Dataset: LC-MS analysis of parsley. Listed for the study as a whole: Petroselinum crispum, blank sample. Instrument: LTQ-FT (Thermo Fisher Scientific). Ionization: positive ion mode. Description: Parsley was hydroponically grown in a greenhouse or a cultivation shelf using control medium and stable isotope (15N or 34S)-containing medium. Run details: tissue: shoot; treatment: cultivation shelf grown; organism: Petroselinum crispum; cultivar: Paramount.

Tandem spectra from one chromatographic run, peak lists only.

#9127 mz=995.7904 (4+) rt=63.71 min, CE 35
m/z 774.564(263) | 803.161(106) | 803.907(66) | 859.392(206) | 860.170(341) | 909.202(712) | 909.905(205) | 913.534(301) | 914.206(230) | 975.375(93) | 1069.953(88) | 1080.476(999) | 1081.399(426) | 1129.902(758) | 1130.730(486) | 1186.445(165) | 1187.352(115) | 1215.048(809) | 1215.911(354) | 1238.503(213) | 1239.665(121) | 1370.089(360).

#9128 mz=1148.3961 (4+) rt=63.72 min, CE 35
m/z 622.548(50) | 713.807(53) | 762.106(58) | 770.490(138) | 818.470(54) | 826.973(100) | 869.351(47) | 876.588(232) | 911.871(49) | 926.067(265) | 961.678(659) | 1137.449(68) | 1334.486(999) | 1335.418(55) | 1369.988(370) | 1419.529(313) | 1469.036(321) | 1525.647(159) | 1582.217(72) | 1609.386(46) | 1673.414(81).

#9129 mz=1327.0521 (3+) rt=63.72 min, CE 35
m/z 1008.438(57) | 1026.508(61) | 1080.426(42) | 1127.763(58) | 1214.952(83) | 1220.575(60) | 1238.582(75) | 1356.320(64) | 1369.974(792) | 1418.790(80) | 1419.648(307) | 1462.603(103) | 1475.245(113) | 1476.158(731) | 1604.139(135) | 1616.883(156) | 1617.796(999) | 1691.246(53) | 1748.356(41).

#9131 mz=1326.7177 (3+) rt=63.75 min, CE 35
m/z 743.302(43) | 1008.453(100) | 1026.435(92) | 1121.585(50) | 1127.591(64) | 1139.565(56) | 1214.934(114) | 1220.526(78) | 1221.625(44) | 1238.589(105) | 1369.257(330) | 1370.018(636) | 1418.785(125) | 1419.623(332) | 1462.399(47) | 1475.310(278) | 1476.078(780) | 1603.974(63) | 1616.906(358) | 1617.670(999) | 1690.625(49) | 1691.445(67).

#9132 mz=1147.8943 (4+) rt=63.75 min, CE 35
m/z 686.529(55) | 747.843(51) | 761.653(65) | 770.525(129) | 819.926(66) | 827.073(283) | 870.080(51) | 876.550(267) | 912.091(118) | 917.234(55) | 925.926(349) | 961.586(699) | 962.260(97) | 1334.301(999) | 1334.966(390) | 1370.125(546) | 1419.361(570) | 1420.026(135) | 1468.861(253) | 1469.649(54) | 1525.657(225) | 1609.912(130).

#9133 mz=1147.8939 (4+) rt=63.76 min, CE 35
m/z 686.519(46) | 770.537(104) | 827.044(216) | 876.732(319) | 905.224(72) | 911.927(56) | 925.826(78) | 926.445(161) | 952.673(51) | 961.652(625) | 1334.591(999) | 1335.493(91) | 1369.793(219) | 1370.488(222) | 1419.620(396) | 1420.481(76) | 1468.874(106) | 1469.609(89) | 1525.259(72) | 1526.106(121) | 1609.601(66).

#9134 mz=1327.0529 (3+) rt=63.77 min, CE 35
m/z 1008.488(64) | 1026.465(70) | 1127.831(53) | 1139.496(45) | 1202.355(41) | 1215.286(67) | 1220.584(54) | 1238.654(65) | 1239.626(59) | 1356.545(109) | 1369.301(194) | 1370.124(675) | 1419.194(243) | 1419.985(204) | 1462.327(96) | 1475.726(537) | 1476.552(331) | 1604.169(149) | 1616.936(202) | 1617.798(999) | 1690.740(49) | 1691.490(51).

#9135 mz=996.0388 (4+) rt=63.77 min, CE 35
m/z 774.556(215) | 775.186(137) | 803.412(97) | 859.351(201) | 860.139(462) | 909.306(865) | 910.044(426) | 913.726(457) | 975.529(173) | 1069.660(100) | 1070.292(181) | 1080.534(999) | 1081.323(835) | 1129.954(453) | 1130.641(600) | 1186.618(185) | 1187.494(205) | 1215.059(405) | 1215.990(496) | 1238.448(153) | 1356.457(103) | 1370.273(269).

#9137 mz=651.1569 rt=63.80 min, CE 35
m/z 271.127(999) | 433.195(56) | 519.159(614) | 565.216(67).

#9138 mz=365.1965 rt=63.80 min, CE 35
m/z 185.033(48) | 347.103(999).

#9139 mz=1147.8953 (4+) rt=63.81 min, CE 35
m/z 686.665(54) | 713.927(76) | 770.390(66) | 771.058(41) | 826.953(100) | 867.667(45) | 869.715(43) | 876.441(331) | 877.089(73) | 925.959(279) | 952.528(88) | 961.624(450) | 962.264(51) | 1334.460(999) | 1370.063(341) | 1419.562(412) | 1468.786(126) | 1525.545(114) | 1609.713(63) | 1673.479(63).

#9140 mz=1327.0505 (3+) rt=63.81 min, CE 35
m/z 725.346(63) | 1008.543(101) | 1026.474(127) | 1127.891(82) | 1214.694(81) | 1215.321(94) | 1220.534(95) | 1238.613(123) | 1356.568(146) | 1369.255(241) | 1369.990(939) | 1370.961(130) | 1419.124(325) | 1419.896(270) | 1462.507(196) | 1475.628(727) | 1476.406(486) | 1477.075(130) | 1604.203(216) | 1617.246(999) | 1618.128(834) | 1690.828(95).

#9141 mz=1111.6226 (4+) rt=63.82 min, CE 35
m/z 648.428(99) | 705.090(265) | 859.730(53) | 1012.796(128) | 1013.528(44) | 1363.814(43) | 1364.425(55) | 1408.815(64) | 1518.903(999) | 1575.210(67).

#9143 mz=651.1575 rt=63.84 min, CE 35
m/z 271.074(999) | 433.216(45) | 519.247(688) | 565.243(53).

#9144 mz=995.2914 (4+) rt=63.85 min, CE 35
m/z 619.923(99) | 774.512(320) | 802.900(100) | 803.520(67) | 850.499(93) | 859.379(274) | 860.018(70) | 909.073(981) | 913.503(286) | 936.715(74) | 973.885(125) | 1006.696(101) | 1080.189(999) | 1080.835(430) | 1129.589(509) | 1130.250(596) | 1139.545(108) | 1186.544(214) | 1214.939(907) | 1238.630(157) | 1264.833(48) | 1369.755(235).

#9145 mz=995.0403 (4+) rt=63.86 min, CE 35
m/z 497.347(62) | 520.607(54) | 762.648(56) | 774.171(100) | 803.218(144) | 810.151(61) | 859.348(304) | 899.698(108) | 908.979(590) | 913.288(498) | 933.296(53) | 973.802(87) | 1006.805(59) | 1080.107(999) | 1080.764(53) | 1129.714(558) | 1139.552(125) | 1214.762(589) | 1220.508(119) | 1221.747(70) | 1238.397(88) | 1369.678(66).

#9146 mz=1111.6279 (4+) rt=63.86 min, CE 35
m/z 648.373(102) | 695.997(50) | 704.934(210) | 1012.705(123) | 1363.929(94) | 1408.856(59) | 1518.540(999).

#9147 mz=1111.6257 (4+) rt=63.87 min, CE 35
m/z 591.921(61) | 648.433(224) | 696.227(66) | 705.012(477) | 859.569(55) | 1012.748(201) | 1050.290(47) | 1364.055(167) | 1408.811(115) | 1518.400(539) | 1519.005(999) | 1575.293(98).

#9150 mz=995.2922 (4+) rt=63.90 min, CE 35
m/z 619.841(43) | 743.257(67) | 774.308(161) | 774.922(51) | 803.060(103) | 850.434(60) | 859.331(184) | 859.948(125) | 909.062(689) | 913.509(281) | 1007.309(78) | 1080.471(999) | 1129.925(797) | 1139.590(54) | 1186.173(67) | 1186.830(82) | 1214.872(469) | 1215.771(50) | 1220.615(53) | 1238.491(145) | 1369.555(152).

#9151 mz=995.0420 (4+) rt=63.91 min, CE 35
m/z 619.771(130) | 774.184(136) | 803.026(164) | 809.825(81) | 812.044(53) | 825.424(49) | 859.495(367) | 886.001(51) | 909.028(486) | 913.394(255) | 917.928(49) | 1006.661(59) | 1075.529(68) | 1080.247(999) | 1129.652(758) | 1130.475(78) | 1186.210(280) | 1187.792(59) | 1214.631(260) | 1215.399(79) | 1238.503(241) | 1369.392(329).

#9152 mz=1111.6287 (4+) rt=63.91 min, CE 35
m/z 639.631(41) | 648.334(84) | 696.197(50) | 704.884(423) | 736.973(52) | 859.477(60) | 860.156(41) | 1012.860(245) | 1363.738(110) | 1364.390(47) | 1408.742(88) | 1518.456(999) | 1519.063(317) | 1575.051(102).

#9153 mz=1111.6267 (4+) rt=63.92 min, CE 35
m/z 592.044(50) | 639.398(46) | 648.555(185) | 696.117(43) | 704.876(376) | 705.544(53) | 859.725(102) | 1012.943(339) | 1050.473(47) | 1364.090(227) | 1408.952(106) | 1518.393(469) | 1519.117(999) | 1575.064(51).

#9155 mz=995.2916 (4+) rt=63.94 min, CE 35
m/z 579.332(43) | 620.044(45) | 743.291(48) | 774.285(197) | 774.974(68) | 802.884(107) | 859.527(319) | 860.265(44) | 909.100(458) | 909.841(48) | 913.474(427) | 1006.685(51) | 1080.347(999) | 1081.241(69) | 1127.667(54) | 1129.848(772) | 1186.610(260) | 1214.967(511) | 1238.615(174) | 1239.632(92) | 1369.700(187).

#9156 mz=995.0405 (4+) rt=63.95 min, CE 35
m/z 619.745(218) | 743.189(119) | 774.314(202) | 803.007(93) | 859.476(184) | 873.791(83) | 909.017(401) | 913.286(302) | 918.208(119) | 935.970(91) | 938.797(69) | 951.877(56) | 1080.233(999) | 1121.257(101) | 1129.626(534) | 1130.665(73) | 1186.166(249) | 1214.802(587) | 1220.353(105) | 1238.516(103) | 1354.863(66) | 1369.310(175).

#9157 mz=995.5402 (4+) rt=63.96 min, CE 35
m/z 774.597(252) | 803.159(124) | 843.558(55) | 859.267(154) | 859.925(144) | 909.173(999) | 910.019(85) | 913.569(259) | 914.180(108) | 1007.308(68) | 1080.059(599) | 1080.896(914) | 1129.974(846) | 1130.711(109) | 1139.439(63) | 1186.234(113) | 1186.851(220) | 1214.913(608) | 1215.720(139) | 1238.723(146) | 1239.671(98) | 1369.542(176).

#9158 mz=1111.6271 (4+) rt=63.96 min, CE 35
m/z 591.686(68) | 648.420(194) | 704.946(246) | 859.518(45) | 1012.797(144) | 1363.897(85) | 1408.776(113) | 1518.652(999) | 1575.272(64).

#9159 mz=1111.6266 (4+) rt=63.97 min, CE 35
m/z 591.886(79) | 648.561(231) | 696.229(67) | 705.030(588) | 859.739(109) | 988.769(41) | 1012.510(98) | 1013.144(216) | 1050.476(45) | 1363.703(117) | 1364.401(137) | 1408.796(130) | 1409.890(62) | 1518.479(999) | 1519.086(963) | 1575.319(80).

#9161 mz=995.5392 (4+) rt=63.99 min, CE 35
m/z 774.616(301) | 802.843(134) | 803.791(83) | 859.310(235) | 859.985(332) | 908.981(370) | 909.646(310) | 913.523(406) | 1079.946(204) | 1080.551(999) | 1081.401(175) | 1129.971(960) | 1130.824(131) | 1139.702(69) | 1186.246(106) | 1186.915(149) | 1214.998(706) | 1215.841(98) | 1238.606(132) | 1239.559(67) | 1369.637(257) | 1370.381(100).

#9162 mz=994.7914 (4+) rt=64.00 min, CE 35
m/z 496.592(233) | 565.131(265) | 589.339(216) | 590.368(350) | 619.711(433) | 683.254(215) | 724.951(400) | 750.401(269) | 757.415(239) | 801.706(365) | 812.009(249) | 859.536(198) | 885.402(463) | 908.858(266) | 955.797(298) | 1080.221(999) | 1186.290(232) | 1214.668(618) | 1398.043(247) | 1398.853(383) | 1414.701(416) | 1448.740(300).

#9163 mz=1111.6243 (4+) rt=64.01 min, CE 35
m/z 517.985(43) | 531.574(53) | 592.178(66) | 639.195(93) | 648.356(211) | 691.130(48) | 696.331(60) | 704.907(376) | 753.470(46) | 859.433(43) | 1012.630(109) | 1035.630(68) | 1363.822(95) | 1486.584(118) | 1518.438(999) | 1574.879(47) | 1631.428(41).

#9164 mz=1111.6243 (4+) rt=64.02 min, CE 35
m/z 648.513(154) | 705.143(398) | 1012.970(160) | 1364.142(146) | 1408.771(88) | 1518.361(419) | 1519.125(999) | 1575.277(63).

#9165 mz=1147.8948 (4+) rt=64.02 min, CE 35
m/z 660.831(62) | 678.546(64) | 689.443(71) | 813.071(96) | 819.996(88) | 827.076(309) | 848.674(118) | 869.434(85) | 871.835(88) | 876.500(94) | 905.165(104) | 925.928(319) | 961.499(694) | 1087.107(88) | 1102.212(64) | 1334.305(999) | 1335.465(77) | 1369.922(326) | 1419.214(283) | 1468.964(417) | 1525.501(122) | 1609.348(64).

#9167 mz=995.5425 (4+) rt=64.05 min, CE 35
m/z 774.386(157) | 775.135(140) | 794.160(78) | 802.839(134) | 859.668(316) | 860.420(111) | 909.169(689) | 909.908(157) | 913.604(674) | 1069.878(74) | 1080.120(563) | 1080.733(999) | 1130.026(819) | 1130.757(147) | 1186.413(194) | 1187.128(125) | 1215.068(511) | 1215.843(159) | 1238.547(216) | 1239.528(146) | 1264.732(76) | 1369.635(217).

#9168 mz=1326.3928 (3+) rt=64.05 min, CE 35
m/z 725.304(47) | 1008.350(80) | 1026.475(127) | 1080.430(80) | 1127.561(82) | 1139.563(66) | 1214.657(58) | 1215.284(60) | 1220.713(67) | 1238.565(112) | 1369.634(999) | 1418.767(240) | 1419.391(203) | 1475.314(583) | 1476.031(635) | 1525.102(95) | 1616.873(649) | 1617.611(689) | 1691.109(68).

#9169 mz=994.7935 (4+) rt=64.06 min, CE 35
m/z 401.052(233) | 521.102(182) | 708.878(350) | 746.131(198) | 802.965(187) | 859.535(182) | 860.169(383) | 876.581(183) | 906.257(199) | 908.960(895) | 926.105(299) | 927.106(351) | 935.499(215) | 937.960(434) | 950.236(199) | 976.637(288) | 1080.030(552) | 1129.593(999) | 1214.626(587) | 1282.118(233) | 1354.855(300) | 1613.027(317).

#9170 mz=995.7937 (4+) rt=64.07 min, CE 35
m/z 619.914(82) | 774.667(232) | 775.717(68) | 803.198(152) | 859.358(205) | 860.197(233) | 909.269(640) | 910.046(211) | 913.860(398) | 975.345(113) | 1007.248(107) | 1080.479(999) | 1081.344(353) | 1129.778(295) | 1130.579(788) | 1186.414(181) | 1187.437(135) | 1215.073(489) | 1215.881(268) | 1238.393(123) | 1369.693(141) | 1370.567(144).

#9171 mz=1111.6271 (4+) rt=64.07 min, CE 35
m/z 648.441(62) | 673.075(67) | 695.944(58) | 705.075(138) | 737.052(45) | 1012.593(158) | 1408.949(46) | 1518.406(999) | 1631.535(41).

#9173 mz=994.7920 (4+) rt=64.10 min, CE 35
m/z 433.028(389) | 519.266(389) | 550.094(499) | 578.851(390) | 661.443(426) | 821.253(991) | 845.587(999) | 859.861(497) | 877.207(496) | 913.700(569) | 916.432(389) | 917.819(353) | 928.415(461) | 938.369(388) | 1077.340(353) | 1129.742(533) | 1211.762(605) | 1214.631(531) | 1243.873(388) | 1369.308(389) | 1370.844(533) | 1485.464(495).

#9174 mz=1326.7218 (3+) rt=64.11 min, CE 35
m/z 725.373(43) | 990.534(42) | 1008.454(68) | 1026.408(76) | 1080.617(41) | 1127.694(70) | 1215.005(101) | 1215.836(40) | 1220.587(88) | 1238.530(93) | 1356.411(45) | 1369.585(647) | 1370.455(228) | 1419.091(340) | 1420.017(101) | 1462.367(56) | 1475.931(999) | 1604.112(68) | 1617.203(882) | 1618.023(401) | 1690.790(56) | 1748.666(47).

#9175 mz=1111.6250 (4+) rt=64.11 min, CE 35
m/z 535.800(42) | 648.444(88) | 690.986(69) | 695.994(80) | 704.990(483) | 846.640(44) | 1012.517(95) | 1035.491(62) | 1050.418(324) | 1234.813(58) | 1295.720(84) | 1311.799(42) | 1363.940(146) | 1518.426(999) | 1519.065(96) | 1550.532(53).

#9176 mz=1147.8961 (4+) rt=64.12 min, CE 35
m/z 686.607(120) | 761.638(56) | 770.744(206) | 827.020(294) | 827.764(101) | 862.475(65) | 876.662(388) | 912.221(105) | 926.090(617) | 961.677(982) | 962.704(61) | 1137.600(72) | 1334.270(824) | 1334.920(999) | 1370.096(578) | 1370.905(55) | 1419.579(647) | 1468.852(227) | 1469.635(243) | 1525.565(258) | 1582.851(63) | 1609.622(225).

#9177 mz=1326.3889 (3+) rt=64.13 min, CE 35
m/z 1008.412(73) | 1026.486(82) | 1127.671(47) | 1186.609(41) | 1214.691(81) | 1215.383(49) | 1220.606(77) | 1238.522(113) | 1239.691(42) | 1369.601(935) | 1419.031(388) | 1475.334(412) | 1475.938(507) | 1568.519(58) | 1617.224(999) | 1618.089(154) | 1690.653(65) | 1748.224(51).

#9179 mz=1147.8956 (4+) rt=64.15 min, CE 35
m/z 762.653(68) | 770.581(202) | 818.316(66) | 827.318(220) | 876.466(224) | 877.102(223) | 904.915(98) | 911.961(72) | 926.069(540) | 926.980(74) | 952.625(57) | 961.785(940) | 1334.271(999) | 1334.981(949) | 1357.695(97) | 1369.943(514) | 1370.631(268) | 1419.597(603) | 1469.041(315) | 1469.794(92) | 1525.656(255) | 1609.370(80).

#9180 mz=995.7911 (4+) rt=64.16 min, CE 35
m/z 774.712(261) | 802.993(85) | 803.850(80) | 859.678(357) | 860.459(58) | 909.376(721) | 910.059(157) | 913.815(276) | 975.413(140) | 1069.932(135) | 1080.022(235) | 1080.726(999) | 1129.620(92) | 1130.263(640) | 1186.399(175) | 1187.146(128) | 1214.721(311) | 1215.418(437) | 1216.488(70) | 1238.477(135) | 1239.694(131) | 1370.051(292).

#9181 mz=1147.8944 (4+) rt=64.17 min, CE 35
m/z 686.710(56) | 761.507(90) | 770.567(130) | 820.107(76) | 827.047(225) | 867.518(44) | 869.550(42) | 876.450(262) | 877.199(72) | 926.114(250) | 961.562(999) | 962.387(55) | 1137.389(77) | 1250.095(56) | 1334.349(984) | 1335.062(322) | 1357.794(61) | 1369.929(466) | 1419.560(359) | 1469.050(186) | 1525.496(105) | 1609.610(144).

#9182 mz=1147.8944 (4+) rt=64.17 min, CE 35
m/z 622.336(51) | 648.583(51) | 649.418(81) | 677.884(66) | 723.533(78) | 770.693(174) | 820.025(126) | 827.131(107) | 868.378(111) | 869.635(51) | 876.692(422) | 926.110(78) | 961.325(332) | 1039.725(120) | 1084.579(80) | 1137.147(75) | 1239.791(65) | 1334.404(999) | 1369.983(352) | 1419.383(608) | 1468.979(251) | 1609.549(170).

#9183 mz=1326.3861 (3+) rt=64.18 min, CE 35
m/z 725.407(50) | 990.447(51) | 1008.405(110) | 1026.460(133) | 1127.582(43) | 1139.546(54) | 1202.399(54) | 1214.939(193) | 1220.573(92) | 1238.585(100) | 1239.716(44) | 1369.333(515) | 1369.978(457) | 1419.087(395) | 1420.083(55) | 1475.588(999) | 1476.461(71) | 1525.325(63) | 1616.997(816) | 1617.631(528) | 1690.465(61) | 1748.076(52).

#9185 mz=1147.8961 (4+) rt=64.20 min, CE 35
m/z 686.750(50) | 714.151(41) | 770.610(174) | 818.151(45) | 820.104(45) | 827.110(126) | 868.250(64) | 876.464(208) | 877.115(152) | 904.995(91) | 917.349(49) | 926.182(510) | 961.608(421) | 962.385(78) | 1325.360(41) | 1334.471(999) | 1369.960(466) | 1419.358(373) | 1469.132(178) | 1525.945(61).

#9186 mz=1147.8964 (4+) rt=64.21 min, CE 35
m/z 714.103(54) | 770.390(103) | 771.133(43) | 827.228(133) | 869.770(71) | 876.578(297) | 905.199(80) | 912.756(45) | 926.217(386) | 961.610(498) | 1334.568(999) | 1335.389(161) | 1370.021(489) | 1370.769(63) | 1419.323(136) | 1419.990(366) | 1469.162(275) | 1525.476(80) | 1526.129(66) | 1582.294(48) | 1673.809(60).

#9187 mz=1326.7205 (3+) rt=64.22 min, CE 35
m/z 725.383(69) | 1008.509(90) | 1026.453(113) | 1127.397(107) | 1139.553(79) | 1215.312(143) | 1220.464(102) | 1238.509(70) | 1239.415(77) | 1369.298(472) | 1370.047(752) | 1419.203(467) | 1419.953(98) | 1462.173(83) | 1475.592(874) | 1476.512(379) | 1603.885(85) | 1617.091(999) | 1617.927(759) | 1690.635(76) | 1691.382(89) | 1748.587(74).

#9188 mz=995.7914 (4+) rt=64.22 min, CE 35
m/z 774.527(166) | 859.603(272) | 860.566(59) | 908.840(109) | 909.671(600) | 913.589(203) | 914.253(218) | 975.285(92) | 1069.691(125) | 1080.000(294) | 1080.851(999) | 1081.801(80) | 1129.943(412) | 1130.769(344) | 1186.629(194) | 1187.369(117) | 1215.090(319) | 1215.715(246) | 1238.504(148) | 1239.725(65) | 1369.733(207) | 1370.611(81).

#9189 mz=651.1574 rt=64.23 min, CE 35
m/z 271.078(999) | 272.159(291) | 433.138(53) | 519.133(616) | 520.227(366) | 565.183(61).

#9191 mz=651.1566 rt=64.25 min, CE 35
m/z 271.087(999) | 519.159(676) | 565.177(46).

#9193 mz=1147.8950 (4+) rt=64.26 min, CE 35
m/z 770.379(114) | 812.905(100) | 826.957(265) | 876.655(281) | 905.075(58) | 912.168(88) | 926.233(369) | 961.773(451) | 1137.691(63) | 1334.378(999) | 1335.123(203) | 1357.607(65) | 1369.838(336) | 1370.508(89) | 1419.299(366) | 1419.982(167) | 1452.828(64) | 1468.855(320) | 1469.551(68) | 1525.440(178) | 1609.525(90) | 1673.452(84).

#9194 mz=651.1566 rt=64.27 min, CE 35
m/z 271.044(999) | 272.062(335) | 433.139(52) | 519.124(599) | 520.219(305) | 565.180(62).

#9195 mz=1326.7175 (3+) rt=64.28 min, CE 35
m/z 1008.502(114) | 1026.506(150) | 1127.389(93) | 1139.624(73) | 1214.841(181) | 1220.628(156) | 1238.547(138) | 1239.630(64) | 1356.341(107) | 1369.299(551) | 1370.116(798) | 1418.712(240) | 1419.479(344) | 1475.648(999) | 1476.455(414) | 1477.563(68) | 1569.389(64) | 1603.883(114) | 1616.815(366) | 1617.416(920) | 1618.142(484) | 1690.766(176).

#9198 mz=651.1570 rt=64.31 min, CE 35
m/z 271.147(999) | 433.227(50) | 519.241(627) | 565.224(52).

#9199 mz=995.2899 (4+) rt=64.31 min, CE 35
m/z 774.454(195) | 775.238(47) | 802.873(77) | 859.386(208) | 860.135(41) | 909.061(568) | 913.441(171) | 1026.342(52) | 1080.410(999) | 1129.771(412) | 1130.428(74) | 1139.080(46) | 1186.092(103) | 1186.810(97) | 1214.667(227) | 1215.391(192) | 1238.553(95) | 1369.456(91) | 1370.103(74).

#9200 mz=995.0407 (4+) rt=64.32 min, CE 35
m/z 668.454(91) | 774.406(181) | 802.833(155) | 843.155(166) | 843.919(105) | 859.507(238) | 899.850(83) | 900.591(156) | 909.015(582) | 913.188(478) | 914.163(85) | 932.748(85) | 935.364(72) | 976.595(80) | 1080.117(999) | 1080.780(64) | 1129.712(709) | 1214.697(480) | 1238.366(178) | 1239.856(85) | 1369.007(128) | 1448.405(104).

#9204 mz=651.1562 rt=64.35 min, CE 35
m/z 271.077(999) | 433.226(47) | 519.221(688) | 565.143(48).

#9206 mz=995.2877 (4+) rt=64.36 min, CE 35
m/z 774.551(185) | 803.135(211) | 803.933(54) | 859.527(268) | 909.130(533) | 913.469(479) | 936.460(47) | 973.525(93) | 1007.084(69) | 1027.304(40) | 1078.655(132) | 1080.410(999) | 1129.768(708) | 1130.733(106) | 1186.290(152) | 1214.917(443) | 1238.571(219) | 1239.573(43) | 1369.618(229).

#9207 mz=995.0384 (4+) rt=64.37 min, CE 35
m/z 737.305(59) | 743.339(71) | 765.658(88) | 774.533(282) | 778.319(116) | 803.149(64) | 812.546(82) | 859.531(165) | 909.047(432) | 909.680(113) | 913.193(198) | 913.879(82) | 925.858(56) | 1080.247(999) | 1123.705(51) | 1129.645(326) | 1139.633(87) | 1186.577(153) | 1214.732(528) | 1220.393(59) | 1238.477(177) | 1369.418(254).

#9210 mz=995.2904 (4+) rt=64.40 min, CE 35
m/z 561.237(59) | 736.717(72) | 774.463(193) | 802.861(117) | 859.660(399) | 899.859(50) | 909.140(901) | 913.445(372) | 923.669(51) | 973.597(63) | 1006.382(51) | 1080.096(999) | 1080.761(458) | 1129.923(817) | 1139.553(109) | 1186.161(212) | 1186.782(146) | 1214.883(489) | 1238.675(190) | 1264.645(49) | 1369.352(171) | 1370.023(92).
